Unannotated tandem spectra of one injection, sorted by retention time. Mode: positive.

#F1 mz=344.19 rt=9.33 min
strong (>30%): 326.118 148.059
medium (5-30%): 326.988 243.081
weak (<5%): 334.999 314.212 309.075 308.227 300.157 298.187 284.205 282.129

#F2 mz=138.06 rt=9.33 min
strong (>30%): 119.926
medium (5-30%): 109.856 95.958
weak (<5%): 111.064 108.958 97.023 95.113

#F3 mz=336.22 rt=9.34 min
strong (>30%): 318.131
medium (5-30%): 319.098 300.248 292.165 290.162 276.152 274.213 272.127
weak (<5%): 308.296 304.075 301.234 291.154 262.174 152.064

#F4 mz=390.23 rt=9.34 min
strong (>30%): 372.095
medium (5-30%): 390.232 373.070 362.216 355.253 354.227 346.192 344.190 332.194 330.229 328.134
weak (<5%): 345.137 304.161 164.045

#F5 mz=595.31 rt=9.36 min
strong (>30%): 578.228 577.159
medium (5-30%): 576.409 563.290 560.193 559.231 551.285 550.371 533.156
weak (<5%): 585.529 564.163 548.988 536.211 523.065

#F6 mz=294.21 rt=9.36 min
strong (>30%): 276.091
medium (5-30%): 277.037 266.055 262.043 259.123 257.986 250.130 248.133 234.134
weak (<5%): 275.187 264.143 249.038 235.136 204.061

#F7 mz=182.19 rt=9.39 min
strong (>30%): 99.962
medium (5-30%): 163.944 82.899
weak (<5%): 139.977

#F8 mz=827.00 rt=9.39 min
strong (>30%): 809.341 808.824 808.167 782.331
medium (5-30%): 817.152 795.181 791.346 790.088 783.282 765.277 764.279 753.148 748.052 391.308

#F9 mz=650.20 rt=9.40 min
strong (>30%): 632.191
medium (5-30%): 640.639 633.190 631.263 614.985 614.147 606.210 605.281 597.102 588.247
weak (<5%): 641.395 618.255 569.954 552.152

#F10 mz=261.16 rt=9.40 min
strong (>30%): 261.158 243.118
medium (5-30%): 244.031 242.023 233.261 231.065 218.983 217.185 216.091 215.187 201.045 188.110 175.073
weak (<5%): 229.180

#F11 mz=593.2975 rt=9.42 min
strong (>30%): 576.164 575.218
medium (5-30%): 584.378 557.939 557.109 549.327 532.320 531.212 472.329 399.230 398.269 276.119 218.201 217.084

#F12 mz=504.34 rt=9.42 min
strong (>30%): 487.099 486.144 459.192
medium (5-30%): 495.500 494.741 472.165 468.893 468.179 460.174 458.408 443.117 442.134
weak (<5%): 461.159 371.253

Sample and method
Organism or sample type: Spheciospongia vesparium
MS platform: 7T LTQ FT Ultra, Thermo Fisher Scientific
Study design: Dissolved organic matter in reef seawater was profiled to test how sponge metabolism changes its composition. Seawater entering (inhalant) and exiting (exhalent) two Caribbean sponge species was compared with off reef seawater.
Method: reverse phase LC, positive ESI, FT-ICR
Material: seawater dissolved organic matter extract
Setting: near-shore hard bottom reef
Treatment: inhalant reef water
Project: MetaboLights MTBLS281 - GNPS Sponge exhalent seawater contains a unique chemical profile of dissolved organic matter
